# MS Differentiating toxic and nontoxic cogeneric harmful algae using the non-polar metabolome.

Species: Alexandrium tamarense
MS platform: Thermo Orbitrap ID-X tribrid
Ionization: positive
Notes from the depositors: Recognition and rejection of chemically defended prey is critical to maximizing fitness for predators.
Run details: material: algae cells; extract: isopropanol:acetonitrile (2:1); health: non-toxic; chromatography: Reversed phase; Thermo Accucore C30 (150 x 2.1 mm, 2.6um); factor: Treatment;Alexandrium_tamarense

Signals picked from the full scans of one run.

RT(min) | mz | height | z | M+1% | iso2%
7.26 | 1765.341 | 4.8e5 | 1 | 62 | -
7.26 | 1713.309 | 4.8e5 | 1 | 139 | -
7.27 | 900.708 | 1.9e6 | 1 | 73 | -
7.27 | 730.614 | 9.8e5 | - | - | -
7.27 | 757.649 | 7.7e5 | - | - | -
7.27 | 911.780 | 6.8e5 | - | - | -
7.28 | 860.734 | 2.6e6 | 1 | 63 | -
7.28 | 836.734 | 2.2e6 | 1 | 42 | -
7.28 | 886.750 | 1.7e6 | - | - | -
7.28 | 173.448 | 1.2e6 | - | - | -
7.28 | 1836.417 | 8.5e5 | 1 | 70 | -
7.28 | 1785.396 | 7.4e5 | 1 | 127 | 76
7.28 | 1861.427 | 6.4e5 | 1 | 98 | -
7.28 | 920.828 | 5.4e5 | 1 | 54 | -
7.28 | 909.637 | 5.2e5 | 1 | 88 | -
7.28 | 1639.327 | 4.7e5 | 1 | 161 | -
7.29 | 856.739 | 2.1e6 | 1 | 66 | -
7.29 | 762.661 | 1.9e6 | 1 | 66 | -
7.29 | 938.781 | 1.9e6 | 1 | 69 | -
7.29 | 1452.984 | 1.4e6 | 1 | 117 | 70
7.29 | 791.616 | 7.4e5 | 1 | 51 | -
7.29 | 956.828 | 7.4e5 | - | - | -
7.29 | 906.812 | 7.4e5 | 1 | 72 | -
7.29 | 944.828 | 6.6e5 | 1 | 70 | -
7.29 | 882.755 | 6.3e5 | - | - | -
7.29 | 1811.414 | 5.0e5 | 1 | 138 | -
7.29 | 856.652 | 5.0e5 | - | - | -
7.29 | 369.352 | 4.9e5 | - | - | -
7.30 | 930.812 | 1.4e6 | 1 | 60 | -
7.30 | 870.755 | 1.1e6 | 1 | 60 | -
7.30 | 996.801 | 7.1e5 | 1 | 49 | -
7.30 | 981.831 | 6.7e5 | - | - | -
7.30 | 968.753 | 6.2e5 | - | - | -
7.30 | 864.765 | 6.1e5 | 1 | 65 | -
7.30 | 820.703 | 4.9e5 | - | - | -
7.30 | 1835.413 | 4.4e5 | - | - | -
7.30 | 695.576 | 3.8e5 | - | - | -
7.31 | 945.694 | 3.2e6 | 1 | 66 | 23
7.31 | 838.729 | 1.6e6 | 1 | 46 | 20
7.31 | 936.765 | 1.6e6 | - | - | -
